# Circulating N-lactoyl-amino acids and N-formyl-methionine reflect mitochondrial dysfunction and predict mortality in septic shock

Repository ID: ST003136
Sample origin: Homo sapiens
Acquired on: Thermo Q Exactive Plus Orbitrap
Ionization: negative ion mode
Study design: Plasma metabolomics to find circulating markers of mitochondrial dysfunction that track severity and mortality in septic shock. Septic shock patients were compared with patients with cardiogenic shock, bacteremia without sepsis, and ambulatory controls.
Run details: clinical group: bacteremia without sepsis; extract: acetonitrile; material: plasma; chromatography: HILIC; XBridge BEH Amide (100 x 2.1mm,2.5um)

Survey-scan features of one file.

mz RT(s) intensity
105.038 135 8.8e4
319.005 135 7.6e4
568.362 135 7.4e4
584.357 135 7.3e4
605.366 135 7.1e4
321.003 135 6.8e4
566.366 135 6.5e4
189.025 135 4.8e4
539.338 135 4.8e4
535.315 135 4.8e4
558.332 135 3.8e4
273.088 135 3.0e4
103.029 135 3.0e4
115.015 136 2.9e5
96.021 136 1.0e5
124.040 136 9.1e4
199.134 136 8.3e4
82.017 136 8.1e4
564.350 136 7.7e4
113.012 136 7.6e4
281.033 136 4.5e4
541.334 136 4.3e4
528.310 136 4.1e4
194.050 136 4.0e4
566.347 136 4.0e4
279.035 136 3.7e4
106.047 136 3.6e4
350.151 136 3.5e4
167.083 137 2.4e5
254.623 137 2.4e5
140.986 137 1.5e5
113.036 137 1.2e5
179.046 137 6.1e4
176.002 137 4.5e4
386.255 137 4.2e4
506.324 137 3.3e4
436.284 137 2.9e4
106.044 138 1.2e5
345.156 138 4.5e4
143.021 138 3.1e4
139.051 140 7.3e4
195.139 140 5.1e4
223.134 140 5.0e4
198.114 140 4.7e4
218.046 140 4.6e4
183.027 140 4.1e4
537.331 141 8.5e5
526.294 141 1.8e5
580.326 141 1.7e5
409.236 141 6.1e4
343.026 141 5.6e4
125.047 141 5.2e4
242.115 141 4.7e4
564.331 141 4.4e4
237.083 141 4.3e4
596.357 141 3.9e4
374.255 141 3.9e4
193.123 141 3.9e4
503.298 141 3.3e4
524.278 142 8.4e5
199.109 142 6.5e5
556.326 142 3.6e5
480.310 142 3.3e5
174.056 142 3.2e5
183.139 142 2.7e5
552.331 142 2.3e5
310.059 142 2.3e5
239.079 142 2.2e5
259.130 142 1.7e5
235.086 142 1.5e5
530.302 142 1.0e5
174.044 142 8.5e4
576.331 142 6.8e4
481.046 142 6.2e4
245.114 142 4.6e4
172.142 142 3.5e4
433.236 142 3.0e4
478.295 143 3.9e5
156.991 143 2.8e5
275.055 143 2.1e5
540.331 143 1.3e5
164.989 143 9.2e4
143.046 143 7.2e4
277.052 143 6.7e4
160.040 143 5.9e4
427.197 143 5.9e4
181.054 143 5.6e4
483.044 143 3.9e4
636.350 143 3.7e4
312.218 143 3.6e4
241.075 143 3.3e4
465.124 143 3.0e4
502.296 145 1.2e5
181.020 145 1.1e5
168.041 145 4.2e4
343.061 145 3.3e4
302.074 145 3.0e4
130.066 146 1.9e5
311.052 146 7.6e4
132.868 146 3.7e4
120.057 146 3.6e4
265.065 147 3.7e5
171.139 147 3.2e5
116.972 147 4.2e4
498.262 148 8.9e4
143.916 148 3.4e4
96.970 150 2.8e5
263.044 150 2.1e5
98.967 150 9.3e4
265.041 150 7.4e4
526.315 150 7.1e4
194.046 150 4.9e4
381.167 150 3.4e4
145.051 151 6.7e5
311.071 151 4.1e5
108.022 151 8.5e4
136.017 151 3.8e4
558.281 151 3.2e4
169.123 152 5.2e5
175.984 152 4.4e5
111.020 152 3.6e5
143.083 152 2.6e5
192.067 152 2.2e5
85.066 152 1.4e5
166.087 152 8.8e4
139.007 152 8.8e4
203.129 152 7.4e4
199.007 152 7.1e4
249.063 152 6.8e4
240.034 152 6.2e4
84.021 152 5.1e4
343.140 152 4.6e4
123.045 152 4.6e4
277.156 152 3.8e4
135.096 152 3.6e4
203.104 152 3.4e4
272.169 152 3.0e4
75.009 153 8.3e5
182.028 153 6.3e5
328.162 153 5.8e5
452.279 153 4.9e5
129.056 153 4.2e5
172.098 153 3.3e5
273.055 153 3.1e5
227.067 153 2.6e5
175.098 153 2.6e5
236.093 153 2.3e5
255.631 153 2.2e5
254.623 153 1.5e5
106.059 153 1.3e5
166.984 153 1.1e5
143.071 153 1.0e5
125.072 153 9.8e4
195.114 153 9.7e4
469.227 153 8.7e4
187.098 153 8.7e4
287.089 153 8.0e4
156.001 153 8.0e4
230.013 153 7.6e4
193.035 153 7.0e4
295.112 153 6.7e4
259.039 153 6.5e4
118.051 153 6.1e4
149.082 153 6.0e4
227.129 153 6.0e4
287.612 153 6.0e4
341.124 153 6.0e4
120.020 153 5.9e4
198.991 153 5.4e4
161.082 153 5.2e4
184.000 153 5.1e4
118.927 153 4.9e4
186.114 153 4.7e4
224.039 153 4.3e4
147.118 153 4.0e4
775.679 153 3.9e4
245.103 153 3.7e4
76.970 155 8.9e5
103.015 155 7.6e5
89.025 155 7.4e5
209.046 155 6.9e5
213.086 155 6.2e5
283.264 155 5.9e5
206.082 155 5.3e5
154.947 155 5.3e5
157.087 155 5.0e5
281.249 155 4.6e5
99.007 155 3.5e5
95.980 155 3.4e5
183.103 155 2.6e5
232.925 155 2.5e5
232.979 155 2.5e5
88.004 155 2.3e5
181.009 155 2.3e5
96.978 155 2.2e5
288.620 155 2.2e5
170.082 155 2.1e5
117.929 155 1.9e5
122.976 155 1.8e5
181.087 155 1.8e5
